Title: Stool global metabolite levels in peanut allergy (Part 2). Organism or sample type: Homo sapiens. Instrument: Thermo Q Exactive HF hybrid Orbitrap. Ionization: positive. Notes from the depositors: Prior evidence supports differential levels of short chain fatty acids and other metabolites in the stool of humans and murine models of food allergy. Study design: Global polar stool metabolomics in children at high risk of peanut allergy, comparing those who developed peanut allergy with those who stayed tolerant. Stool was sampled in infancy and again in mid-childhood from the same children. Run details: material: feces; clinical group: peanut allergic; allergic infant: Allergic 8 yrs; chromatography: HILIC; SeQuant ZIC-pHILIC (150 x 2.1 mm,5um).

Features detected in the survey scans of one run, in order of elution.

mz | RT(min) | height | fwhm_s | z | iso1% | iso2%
186.9444 | 18.41 | 2.3e5 | 67 | 1 | 11 | 12
156.0772 | 18.41 | 1.7e5 | 63 | - | - | -
333.1668 | 18.41 | 9.9e4 | 43 | 1 | 18 | -
141.0512 | 18.43 | 1.2e5 | 66 | - | - | -
252.1332 | 18.43 | 1.2e5 | 17 | 1 | 11 | -
180.1598 | 18.43 | 1.0e5 | 53 | - | - | -
234.0775 | 18.50 | 1.7e5 | 8 | - | - | -
259.1294 | 18.56 | 2.6e5 | 9 | - | - | -
407.1269 | 18.60 | 1.3e5 | 19 | 1 | 22 | -
72.0925 | 18.64 | 1.0e5 | 6 | - | - | -
112.0874 | 18.67 | 2.0e5 | 34 | - | - | -
229.1186 | 18.67 | 1.4e5 | 8 | - | - | -
178.1078 | 18.69 | 2.3e5 | 23 | - | - | -
234.0778 | 18.69 | 1.1e5 | 14 | - | - | -
72.0704 | 18.73 | 1.2e5 | 6 | - | - | -
76.0764 | 18.75 | 2.1e5 | 29 | - | - | -
130.0867 | 18.75 | 1.5e5 | 14 | - | - | -
72.0925 | 18.75 | 1.2e5 | 9 | - | - | -
137.9842 | 18.79 | 2.2e5 | 20 | - | - | -
166.0648 | 18.92 | 1.2e5 | 14 | - | - | -
72.0703 | 19.00 | 1.1e5 | 6 | - | - | -
289.1378 | 19.00 | 1.0e5 | 24 | - | - | -
234.0773 | 19.02 | 3.6e5 | 13 | 1 | 5 | -
204.1343 | 19.02 | 2.1e5 | 25 | 1 | 7 | -
156.0771 | 19.02 | 1.6e5 | 67 | - | - | -
147.1448 | 19.02 | 1.3e5 | 4 | - | - | -
180.0446 | 19.04 | 1.5e5 | 31 | - | - | -
231.0700 | 19.04 | 1.1e5 | 14 | - | - | -
289.1405 | 19.04 | 1.0e5 | 28 | 1 | 20 | -
147.1449 | 19.11 | 5.1e5 | 9 | - | - | -
234.0770 | 19.11 | 2.3e5 | 24 | 1 | 8 | -
166.0648 | 19.11 | 1.0e5 | 24 | - | - | -
147.0802 | 19.13 | 3.5e5 | 8 | 1 | 8 | -
213.0982 | 19.13 | 3.1e5 | 14 | - | - | -
203.2234 | 19.15 | 1.3e5 | 25 | - | - | -
292.1486 | 19.19 | 1.9e5 | 41 | 1 | 18 | -
147.1449 | 19.22 | 6.5e5 | 9 | 1 | 7 | -
129.1025 | 19.22 | 5.0e5 | 7 | - | - | -
303.1559 | 19.22 | 1.8e5 | 14 | - | - | -
130.1130 | 19.22 | 1.0e5 | 13 | - | - | -
149.5973 | 19.24 | 2.8e5 | 21 | - | - | -
204.1347 | 19.24 | 1.8e5 | 25 | - | - | -
214.0906 | 19.26 | 1.7e5 | 43 | - | - | -
112.0874 | 19.26 | 1.1e5 | 16 | - | - | -
129.1025 | 19.28 | 5.8e5 | 14 | - | - | -
337.1833 | 19.28 | 1.3e5 | 23 | - | - | -
292.1511 | 19.30 | 2.3e5 | 28 | - | - | -
315.1984 | 19.30 | 2.0e5 | 19 | 1 | 16 | -
146.6894 | 19.30 | 1.3e5 | 19 | - | - | -
137.1036 | 19.30 | 1.2e5 | 10 | - | - | -
147.5381 | 19.30 | 1.2e5 | 19 | - | - | -
359.1653 | 19.32 | 1.2e5 | 19 | - | - | -
147.0488 | 19.32 | 1.1e5 | 8 | - | - | -
315.2013 | 19.34 | 2.1e5 | 18 | - | - | -
359.1621 | 19.34 | 1.3e5 | 22 | - | - | -
203.2234 | 19.34 | 1.2e5 | 28 | - | - | -
130.0597 | 19.34 | 1.1e5 | 18 | - | - | -
180.1598 | 19.34 | 1.1e5 | 17 | - | - | -
170.0985 | 19.36 | 1.6e5 | 12 | - | - | -
337.1801 | 19.36 | 1.4e5 | 20 | - | - | -
363.1769 | 19.38 | 6.1e5 | 22 | 1 | 15 | -
320.1546 | 19.38 | 1.4e5 | 22 | 1 | 25 | -
354.2866 | 19.38 | 1.1e5 | 34 | - | - | -
147.1771 | 19.40 | 1.2e5 | 13 | - | - | -
149.0233 | 19.40 | 1.0e5 | 18 | - | - | -
147.1461 | 19.42 | 3.9e5 | 7 | - | - | -
320.1515 | 19.42 | 1.6e5 | 20 | 1 | 22 | -
363.1746 | 19.45 | 6.8e5 | 23 | 1 | 13 | -
115.0870 | 19.51 | 2.7e5 | 33 | - | - | -
116.0710 | 19.51 | 2.3e5 | 19 | - | - | -
209.0753 | 19.51 | 1.0e5 | 29 | - | - | -
364.1771 | 19.53 | 1.1e5 | 24 | - | - | -
147.1454 | 19.55 | 2.6e5 | 9 | - | - | -
146.9810 | 19.58 | 1.6e5 | 17 | - | - | -
100.0763 | 19.62 | 3.2e5 | 30 | - | - | -
180.0449 | 19.62 | 1.7e5 | 27 | - | - | -
234.0776 | 19.70 | 3.9e5 | 34 | 1 | 6 | -
213.0986 | 19.70 | 2.3e5 | 20 | 1 | 11 | 9
137.9842 | 19.76 | 1.8e5 | 19 | - | - | -
111.0922 | 19.76 | 1.2e5 | 30 | - | - | -
116.0710 | 19.79 | 3.7e5 | 46 | - | - | -
86.0971 | 19.79 | 3.1e5 | 13 | - | - | -
203.2237 | 19.83 | 1.1e5 | 13 | - | - | -
189.1349 | 19.95 | 5.0e5 | 13 | 1 | 3 | -
137.9842 | 19.95 | 2.3e5 | 56 | - | - | -
125.0384 | 19.98 | 1.2e5 | 66 | - | - | -
101.1160 | 20.04 | 2.5e5 | 44 | - | - | -
234.0775 | 20.13 | 1.3e5 | 35 | - | - | -
214.0913 | 20.19 | 1.2e5 | 24 | - | - | -
213.0986 | 20.21 | 2.1e5 | 38 | 1 | 10 | -
86.0970 | 20.21 | 2.0e5 | 6 | - | - | -
94.0456 | 20.21 | 1.1e5 | 11 | - | - | -
162.9294 | 20.25 | 1.1e5 | 38 | - | - | -
202.9217 | 20.29 | 1.0e5 | 44 | - | - | -
197.1012 | 20.31 | 2.0e5 | 19 | 1 | 4 | -
219.1090 | 20.31 | 1.4e5 | 12 | - | - | -
214.0910 | 20.31 | 1.3e5 | 16 | - | - | -
176.1164 | 20.34 | 5.4e5 | 29 | 1 | 6 | -
184.1243 | 20.34 | 3.2e5 | 28 | - | - | -
169.0975 | 20.34 | 1.0e5 | 24 | - | - | -
